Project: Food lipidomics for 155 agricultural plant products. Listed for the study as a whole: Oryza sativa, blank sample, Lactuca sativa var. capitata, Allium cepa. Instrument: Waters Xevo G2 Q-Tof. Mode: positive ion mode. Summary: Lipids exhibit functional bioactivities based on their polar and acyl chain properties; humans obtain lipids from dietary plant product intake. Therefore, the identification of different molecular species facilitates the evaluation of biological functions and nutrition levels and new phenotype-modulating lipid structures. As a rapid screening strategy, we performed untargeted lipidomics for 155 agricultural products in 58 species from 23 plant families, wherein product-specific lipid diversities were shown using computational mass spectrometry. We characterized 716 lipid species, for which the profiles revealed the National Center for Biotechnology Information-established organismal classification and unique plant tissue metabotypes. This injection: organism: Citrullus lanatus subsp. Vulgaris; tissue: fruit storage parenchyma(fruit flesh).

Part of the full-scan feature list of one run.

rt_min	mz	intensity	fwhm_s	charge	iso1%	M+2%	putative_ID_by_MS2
0.25	203.053	1.3e5	6	1	7	2
0.25	365.106	7.4e4	6	1	13	3
0.25	381.080	4.7e4	6	1	13	9
0.25	127.040	1.9e4	6	-	-	-
0.25	145.050	1.8e4	6	1	8	-
0.25	360.151	1.2e4	6	1	14	-
0.25	325.113	1.1e4	7	-	-	-
0.25	163.061	7.7e3	6	-	-	-
0.25	289.093	6.8e3	6	-	-	-
0.25	425.143	4.7e3	5	-	-	-
0.25	441.118	2.5e3	5	-	-	-
0.25	187.098	1.5e3	8	-	-	-
0.28	180.088	2.0e4	6	-	-	-
0.28	219.027	1.7e4	5	-	-	-
0.28	166.087	6.8e3	6	-	-	-
0.28	188.071	4.9e3	6	-	-	-
0.28	132.103	2.7e3	7	-	-	-
0.28	205.108	2.4e3	8	-	-	-
0.31	159.078	1.3e4	6	1	10	-
0.31	176.104	7.8e3	6	1	2	-
0.31	175.120	6.4e3	6	-	-	-
0.31	156.077	2.4e3	6	-	-	-
0.31	298.098	1.9e3	4	-	-	-
0.31	130.050	1.3e3	7	-	-	-
0.35	247.133	3.4e3	7	1	17	-
0.54	171.148	1.1e3	2	-	-	-
0.55	147.932	1.5e3	6	-	-	-
0.56	249.203	1.1e3	1	-	-	-
0.57	249.206	1.7e3	5	-	-	-
0.65	225.198	1.2e3	7	-	-	-
0.76	197.001	1.1e3	13	-	-	-
0.80	268.191	2.2e3	5	-	-	-
0.80	267.185	5.2e3	6	-	-	-
0.83	149.932	1.1e3	10	-	-	-
0.84	288.290	1.1e3	10	-	-	-
0.99	221.119	1.4e3	3	1	18	-
1.02	221.117	1.2e3	4	-	-	-
1.10	171.146	1.2e3	2	-	-	-
1.25	149.931	1.1e3	7	-	-	-
1.27	147.930	1.2e3	8	-	-	-
1.30	149.022	4.6e3	6	-	-	-
1.31	279.158	2.2e3	6	-	-	-
1.31	188.955	1.2e3	4	-	-	-
1.32	205.085	1.4e3	6	-	-	-
1.41	171.149	1.4e3	8	-	-	-
1.55	277.214	1.1e3	2	-	-	-
1.69	149.932	1.1e3	6	-	-	-
1.74	520.340	1.2e3	3	-	-	-
1.75	147.931	1.4e3	7	-	-	-
1.77	423.271	2.7e3	5	-	-	-
1.77	458.308	1.4e3	4	-	-	-
1.77	171.148	1.1e3	6	-	-	-
1.83	504.322	1.9e4	4	1	31	6
1.83	547.367	2.1e3	3	1	26	-
1.83	532.353	1.7e3	4	-	-	-
1.84	487.296	9.2e3	4	1	24	5
1.84	546.363	3.6e3	4	-	-	-
1.84	545.348	3.3e3	4	-	-	-
1.84	518.339	2.2e3	5	-	-	-
1.93	496.338	3.4e3	4	1	24	-
1.93	344.315	1.1e3	2	-	-	-
1.93	604.440	1.6e3	2	-	-	-
1.95	522.354	4.2e3	11	1	30	-
1.99	604.447	6.5e3	7	1	56	-
2.00	335.255	1.1e3	5	-	-	-
2.01	375.249	2.9e3	4	1	15	-
2.02	353.267	1.2e4	4	1	23	4
2.02	261.221	4.8e3	4	1	20	-
2.02	370.293	3.1e3	4	1	19	-
2.02	243.211	1.3e3	3	-	-	-
2.04	523.358	1.1e3	7	-	-	-
2.05	425.289	2.5e3	5	-	-	-
2.05	460.327	1.8e3	5	1	28	12
2.15	358.367	2.5e4	3	1	24	-	C22H48NO2+
2.18	352.320	1.1e3	6	-	-	-
2.19	566.380	2.5e5	5	1	31	7
2.19	588.363	1.5e3	4	-	-	-
2.20	184.075	1.2e3	5	-	-	-
2.29	337.274	3.0e3	4	1	25	-
2.30	263.236	5.7e3	4	1	22	-
2.30	355.284	5.3e3	5	-	-	-
2.30	377.268	4.0e3	5	-	-	-
2.30	372.310	2.6e3	4	-	-	-
2.30	245.227	1.9e3	5	-	-	-
2.30	374.330	1.2e3	4	-	-	-
2.31	315.252	4.6e4	3	1	22	3
2.31	259.191	3.1e3	5	1	12	-
2.31	301.237	3.1e3	3	-	-	-
2.37	462.340	1.6e3	6	-	-	-
2.37	467.300	1.2e3	5	-	-	-
2.39	256.262	1.7e3	5	-	-	-
2.39	605.451	2.9e3	14	-	-	-
2.39	427.304	2.2e3	7	-	-	-
2.40	580.399	1.8e3	4	-	-	-
2.41	387.131	1.6e3	3	-	-	-
2.41	385.128	1.5e3	4	1	27	-
2.42	524.364	1.5e3	3	-	-	-
2.42	587.446	1.3e3	3	-	-	-
2.43	524.372	2.1e3	4	-	-	-
2.46	188.950	1.5e3	3	-	-	-
